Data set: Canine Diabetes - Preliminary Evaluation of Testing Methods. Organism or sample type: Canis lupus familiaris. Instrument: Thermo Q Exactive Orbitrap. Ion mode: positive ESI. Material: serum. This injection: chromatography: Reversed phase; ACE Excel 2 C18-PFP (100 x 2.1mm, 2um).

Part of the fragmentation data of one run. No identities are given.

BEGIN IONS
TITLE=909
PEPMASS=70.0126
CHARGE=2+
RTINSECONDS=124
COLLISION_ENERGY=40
56.9651 999
57.9621 37
58.5049 40
67.5100 289
76.5151 510
END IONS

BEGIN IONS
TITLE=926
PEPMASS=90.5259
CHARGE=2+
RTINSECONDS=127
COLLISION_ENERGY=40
56.9651 999
58.5048 62
67.5100 401
76.5151 541
79.0179 80
85.5206 97
88.0232 110
END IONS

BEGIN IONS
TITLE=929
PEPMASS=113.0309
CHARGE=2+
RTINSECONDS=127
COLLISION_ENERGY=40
56.9651 999
57.0338 44
58.5048 47
67.0545 54
67.5100 290
69.0337 183
72.9372 76
76.5153 281
79.0179 207
85.5206 32
88.0231 226
90.9477 65
95.0165 51
97.0286 30
97.9912 42
161.0117 50
END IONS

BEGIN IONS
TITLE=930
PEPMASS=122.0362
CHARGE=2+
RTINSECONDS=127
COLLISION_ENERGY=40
56.9651 999
58.5048 87
61.0398 92
67.5100 280
69.0337 104
70.0127 37
76.5151 383
79.0179 570
84.9597 443
85.5205 119
88.0231 804
88.5247 40
95.0495 47
97.0077 145
97.0284 113
97.9913 59
102.9704 117
105.0030 69
161.0121 76
179.0228 34
END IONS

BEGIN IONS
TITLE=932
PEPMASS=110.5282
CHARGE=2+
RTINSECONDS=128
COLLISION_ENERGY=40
55.0546 95
56.9651 999
67.5101 173
69.0336 132
76.5151 377
79.0178 208
83.0491 79
85.5206 138
88.0232 337
97.9911 35
161.0116 107
179.0229 94
END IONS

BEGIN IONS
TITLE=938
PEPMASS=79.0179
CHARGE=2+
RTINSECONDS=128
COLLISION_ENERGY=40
56.9651 999
58.5048 67
67.5100 360
76.5151 467
85.5204 80
END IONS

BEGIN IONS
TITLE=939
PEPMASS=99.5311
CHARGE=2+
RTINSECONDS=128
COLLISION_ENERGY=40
56.9651 999
58.5049 81
67.5101 512
70.0125 37
71.0492 50
72.0443 106
76.5151 598
79.0179 248
85.5206 212
88.0231 319
97.0077 177
97.0285 36
END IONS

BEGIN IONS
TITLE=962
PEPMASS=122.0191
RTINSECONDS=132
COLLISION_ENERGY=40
56.9651 288
61.0397 88
78.9970 44
84.9597 999
95.0491 42
97.0078 229
99.0035 50
102.9704 254
105.0032 58
122.0191 532
END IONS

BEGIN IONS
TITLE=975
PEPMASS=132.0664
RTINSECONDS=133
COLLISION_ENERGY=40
69.0700 200
86.0964 999
END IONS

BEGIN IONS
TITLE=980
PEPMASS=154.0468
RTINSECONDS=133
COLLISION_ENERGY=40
55.9347 226
56.9429 95
72.9372 418
78.9973 116
90.9477 666
97.0077 999
99.0031 205
108.9580 128
109.0634 104
125.0025 147
125.9610 112
134.0671 110
135.9451 113
136.9533 109
END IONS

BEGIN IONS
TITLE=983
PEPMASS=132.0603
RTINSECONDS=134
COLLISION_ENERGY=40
69.0700 181
86.0964 999
END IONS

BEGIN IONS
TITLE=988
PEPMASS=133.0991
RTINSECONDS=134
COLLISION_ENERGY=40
69.0701 235
86.0966 999
87.0997 145
END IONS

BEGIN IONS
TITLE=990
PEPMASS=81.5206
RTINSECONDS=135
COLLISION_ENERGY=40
53.0388 49
56.9651 999
60.9580 130
END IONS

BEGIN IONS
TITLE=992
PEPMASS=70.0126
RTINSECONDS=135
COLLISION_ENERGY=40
56.9651 999
58.5052 37
67.5100 471
END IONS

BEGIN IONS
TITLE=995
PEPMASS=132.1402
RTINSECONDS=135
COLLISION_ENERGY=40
69.0700 181
86.0966 999
87.0999 41
END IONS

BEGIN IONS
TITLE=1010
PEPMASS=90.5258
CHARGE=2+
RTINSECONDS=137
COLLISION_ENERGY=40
56.9651 999
58.5049 68
67.5100 460
76.5151 591
79.0179 84
85.5206 101
88.0231 134
END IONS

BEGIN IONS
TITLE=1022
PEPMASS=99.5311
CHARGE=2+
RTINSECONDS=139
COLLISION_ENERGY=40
56.9651 999
58.5048 72
67.5100 436
71.0492 51
72.0446 141
76.5151 738
79.0179 243
85.5206 214
88.0232 415
97.0077 176
97.0285 44
END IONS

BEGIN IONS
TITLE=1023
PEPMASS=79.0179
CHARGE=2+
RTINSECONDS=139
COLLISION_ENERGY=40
56.9651 999
58.5048 66
67.5100 433
76.5151 446
85.5203 59
END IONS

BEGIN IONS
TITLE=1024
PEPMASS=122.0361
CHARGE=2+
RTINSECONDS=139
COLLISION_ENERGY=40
56.9651 999
58.5049 34
61.0398 73
67.5100 294
69.0336 83
74.9756 31
76.5151 343
79.0179 276
84.9597 411
85.5205 77
88.0231 323
95.0494 37
97.0078 108
97.0285 59
97.9912 75
102.9704 112
105.0032 50
116.0018 56
143.0017 36
161.0121 157
179.0226 65
END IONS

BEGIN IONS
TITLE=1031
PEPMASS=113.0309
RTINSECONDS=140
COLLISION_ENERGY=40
56.9651 494
67.0544 36
69.0336 43
70.0652 999
72.9372 54
79.0180 40
88.0230 66
90.9478 37
END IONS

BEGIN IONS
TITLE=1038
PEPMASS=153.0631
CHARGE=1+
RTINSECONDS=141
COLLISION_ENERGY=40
55.9347 184
56.9650 110
72.9370 93
78.9970 153
84.9597 39
88.9527 61
90.9477 98
92.0468 42
97.0077 999
125.0024 354
125.9608 51
135.9455 38
153.0632 100
END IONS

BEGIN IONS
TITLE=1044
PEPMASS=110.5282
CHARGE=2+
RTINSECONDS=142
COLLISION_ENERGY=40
55.0546 80
56.9651 999
67.5100 359
69.0337 94
76.5151 397
79.0179 212
85.5206 82
88.0231 267
161.0119 117
END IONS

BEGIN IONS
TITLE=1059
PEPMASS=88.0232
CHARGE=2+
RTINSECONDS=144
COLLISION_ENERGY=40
56.9651 999
58.5048 73
60.0447 41
67.5099 413
76.5152 517
77.0129 31
79.0178 82
85.5205 104
88.0230 71
END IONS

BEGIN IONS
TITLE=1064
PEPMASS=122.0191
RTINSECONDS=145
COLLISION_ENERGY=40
56.9651 271
61.0399 135
78.9970 40
84.9597 999
95.0491 32
97.0078 198
99.0032 40
102.9704 244
105.0032 79
122.0191 479
END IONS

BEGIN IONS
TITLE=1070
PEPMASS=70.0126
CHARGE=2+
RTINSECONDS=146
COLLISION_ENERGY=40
56.9651 999
58.5049 41
67.5099 373
76.5151 428
85.5206 46
END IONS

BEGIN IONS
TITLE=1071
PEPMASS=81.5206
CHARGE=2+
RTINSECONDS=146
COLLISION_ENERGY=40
56.9651 999
58.5047 41
60.9580 173
67.5100 440
69.5067 63
76.5151 520
78.5118 110
85.5206 95
END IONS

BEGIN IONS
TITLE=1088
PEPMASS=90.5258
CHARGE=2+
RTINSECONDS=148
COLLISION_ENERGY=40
56.9651 999
58.5048 72
67.5100 453
76.5151 563
79.0179 82
85.5206 93
88.0231 131
END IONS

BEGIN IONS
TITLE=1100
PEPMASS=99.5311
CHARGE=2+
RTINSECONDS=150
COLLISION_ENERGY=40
56.9651 999
58.5047 59
67.5100 360
71.0493 57
72.0445 116
76.5151 550
79.0179 252
85.5204 166
88.0231 350
97.0077 188
97.0286 39
END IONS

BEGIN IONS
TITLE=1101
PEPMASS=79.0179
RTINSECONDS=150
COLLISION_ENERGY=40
56.9651 999
58.5049 58
67.5100 407
76.5152 446
END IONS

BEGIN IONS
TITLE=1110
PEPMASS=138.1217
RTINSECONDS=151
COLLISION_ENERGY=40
91.1132 999
END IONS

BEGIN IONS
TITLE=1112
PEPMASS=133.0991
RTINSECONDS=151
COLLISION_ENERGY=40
86.0966 999
87.0998 118
END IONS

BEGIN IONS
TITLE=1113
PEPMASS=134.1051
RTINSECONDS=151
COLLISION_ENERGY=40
86.0964 389
87.0995 999
88.1028 52
END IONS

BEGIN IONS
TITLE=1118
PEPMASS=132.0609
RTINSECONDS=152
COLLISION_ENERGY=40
86.0964 999
87.0994 32
END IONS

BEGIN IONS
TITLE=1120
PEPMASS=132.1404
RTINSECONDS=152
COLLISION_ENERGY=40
86.0963 999
87.0995 42
END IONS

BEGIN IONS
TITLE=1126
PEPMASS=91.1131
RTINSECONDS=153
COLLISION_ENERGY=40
56.9651 999
79.0178 84
88.0231 94
END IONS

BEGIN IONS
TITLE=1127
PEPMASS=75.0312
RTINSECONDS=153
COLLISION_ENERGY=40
52.3307 70
53.9526 76
56.0497 355
56.9651 999
57.0338 599
57.0657 72
58.0290 470
75.0312 75
END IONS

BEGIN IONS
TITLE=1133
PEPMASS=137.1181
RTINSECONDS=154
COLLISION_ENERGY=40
56.9425 31
72.9372 44
90.9477 81
91.1132 999
108.9581 36
END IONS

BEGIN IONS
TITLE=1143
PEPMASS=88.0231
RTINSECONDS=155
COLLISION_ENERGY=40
56.9651 999
60.0446 34
79.0179 89
88.0232 79
END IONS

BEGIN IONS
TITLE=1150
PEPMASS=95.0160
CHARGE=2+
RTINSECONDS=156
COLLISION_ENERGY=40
56.9651 47
58.0290 10
62.9901 316
63.9980 24
64.9546 10
67.0543 36
79.9926 13
95.0162 999
113.0265 29
END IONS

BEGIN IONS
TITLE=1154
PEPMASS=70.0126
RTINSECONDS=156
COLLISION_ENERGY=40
56.9651 999
58.5048 45
67.5100 393
END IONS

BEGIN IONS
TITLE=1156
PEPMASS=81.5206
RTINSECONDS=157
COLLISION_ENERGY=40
53.0388 48
56.9651 999
60.9580 163
END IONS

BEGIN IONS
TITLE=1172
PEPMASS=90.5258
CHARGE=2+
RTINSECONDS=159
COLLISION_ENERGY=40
56.9651 999
58.5048 78
67.5100 434
76.5151 560
79.0179 81
85.5204 81
88.0231 111
END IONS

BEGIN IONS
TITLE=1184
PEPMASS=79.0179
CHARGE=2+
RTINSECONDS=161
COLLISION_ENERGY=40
56.9651 999
58.5048 41
67.5100 339
76.5151 441
85.5206 81
END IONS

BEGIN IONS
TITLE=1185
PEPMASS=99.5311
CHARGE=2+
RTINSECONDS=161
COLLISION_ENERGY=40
56.9651 999
58.5048 95
67.5100 410
71.0492 38
72.0445 77
76.5151 550
78.9970 31
79.0179 277
85.5206 123
88.0232 354
97.0077 175
97.0286 31
END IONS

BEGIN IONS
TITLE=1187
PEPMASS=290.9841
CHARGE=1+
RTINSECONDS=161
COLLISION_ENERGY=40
56.9653 159
67.0897 104
148.0276 100
156.0304 130
170.0434 108
188.0462 99
193.0184 398
211.0281 999
290.9835 133
END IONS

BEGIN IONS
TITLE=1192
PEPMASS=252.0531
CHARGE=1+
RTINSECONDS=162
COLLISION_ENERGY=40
53.8269 681
76.2494 542
77.7236 618
80.8459 550
84.9596 999
237.1962 539
END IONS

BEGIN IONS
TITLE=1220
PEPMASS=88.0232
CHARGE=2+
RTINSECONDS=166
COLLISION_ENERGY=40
56.9651 999
58.5048 49
67.5100 303
76.5152 496
79.0179 70
85.5206 135
88.0233 109
END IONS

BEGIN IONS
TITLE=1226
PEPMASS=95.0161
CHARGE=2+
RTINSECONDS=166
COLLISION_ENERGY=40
56.9651 32
62.9901 333
64.9551 12
67.0541 37
79.9926 11
95.0162 999
113.0265 40
END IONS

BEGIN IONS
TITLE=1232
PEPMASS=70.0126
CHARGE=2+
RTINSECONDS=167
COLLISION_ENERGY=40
56.9651 999
67.5100 366
76.5151 416
85.5206 48
END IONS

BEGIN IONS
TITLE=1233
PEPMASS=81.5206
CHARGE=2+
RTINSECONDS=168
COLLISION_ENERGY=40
56.9651 999
58.5049 61
60.9580 159
67.5101 411
69.5067 67
76.5151 491
78.5118 88
85.5205 102
END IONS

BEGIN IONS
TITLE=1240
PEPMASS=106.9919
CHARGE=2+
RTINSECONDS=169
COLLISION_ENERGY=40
56.9651 191
60.9580 43
78.9970 45
79.0542 208
83.5231 44
84.5122 31
88.9527 215
97.0077 999
125.0115 44
125.9609 49
END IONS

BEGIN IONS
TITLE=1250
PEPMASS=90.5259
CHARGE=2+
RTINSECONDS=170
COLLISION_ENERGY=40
56.9651 999
58.5049 59
67.5100 427
76.5151 524
79.0180 87
85.5206 90
88.0232 105
END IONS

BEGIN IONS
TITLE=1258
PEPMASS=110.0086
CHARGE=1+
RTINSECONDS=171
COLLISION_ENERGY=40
56.9651 999
72.9368 93
79.0180 191
88.0231 361
100.0249 96
105.0031 109
END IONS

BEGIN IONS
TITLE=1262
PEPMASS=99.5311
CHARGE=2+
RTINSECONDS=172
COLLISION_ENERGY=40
56.9651 999
58.5049 84
67.5100 405
71.0492 40
72.0446 99
74.9754 32
76.5151 667
78.9971 30
79.0179 260
85.5207 194
86.0180 37
88.0232 334
97.0077 179
97.0286 34
END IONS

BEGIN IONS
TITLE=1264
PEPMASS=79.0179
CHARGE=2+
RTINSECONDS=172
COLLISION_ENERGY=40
56.9651 999
58.5049 51
67.5100 395
76.5151 452
85.5204 66
END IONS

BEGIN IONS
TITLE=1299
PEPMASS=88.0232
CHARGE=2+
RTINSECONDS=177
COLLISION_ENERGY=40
56.9651 999
58.5048 65
67.5100 399
76.5152 462
79.0178 74
85.5206 106
88.0234 90
END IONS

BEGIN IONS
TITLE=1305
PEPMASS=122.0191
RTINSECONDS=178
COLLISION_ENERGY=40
56.9650 233
61.0399 120
78.9970 35
84.9597 999
97.0077 225
99.0036 47
102.9703 279
105.0031 73
122.0191 394
END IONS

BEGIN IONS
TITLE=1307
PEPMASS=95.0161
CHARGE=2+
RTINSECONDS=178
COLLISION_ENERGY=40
56.9651 72
62.9901 335
67.0543 47
76.3779 10
79.9927 20
92.0125 14
95.0162 999
113.0268 24
END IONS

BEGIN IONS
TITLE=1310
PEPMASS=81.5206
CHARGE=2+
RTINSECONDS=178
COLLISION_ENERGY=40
56.9651 999
58.5048 48
60.9580 166
67.5100 401
69.5067 71
74.9754 44
76.5151 579
78.5117 110
85.5206 96
END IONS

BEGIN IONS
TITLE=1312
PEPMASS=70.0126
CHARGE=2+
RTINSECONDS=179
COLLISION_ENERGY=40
56.9651 999
67.5099 350
76.5151 549
END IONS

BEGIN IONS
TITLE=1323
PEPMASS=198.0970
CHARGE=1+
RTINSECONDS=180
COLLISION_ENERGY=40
63.2188 170
119.2459 159
174.9849 999
END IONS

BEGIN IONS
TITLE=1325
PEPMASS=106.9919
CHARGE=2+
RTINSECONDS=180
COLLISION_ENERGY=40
56.9650 127
60.9580 117
78.9972 68
79.0543 197
84.0151 33
88.9526 303
88.9902 45
97.0077 999
101.0624 31
125.0116 134
128.7484 37
159.2273 30
162.0629 33
END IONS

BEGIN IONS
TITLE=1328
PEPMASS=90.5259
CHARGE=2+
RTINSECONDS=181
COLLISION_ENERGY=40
56.9651 999
58.5048 85
67.5100 459
76.5151 514
79.0179 96
85.5204 61
88.0231 103
END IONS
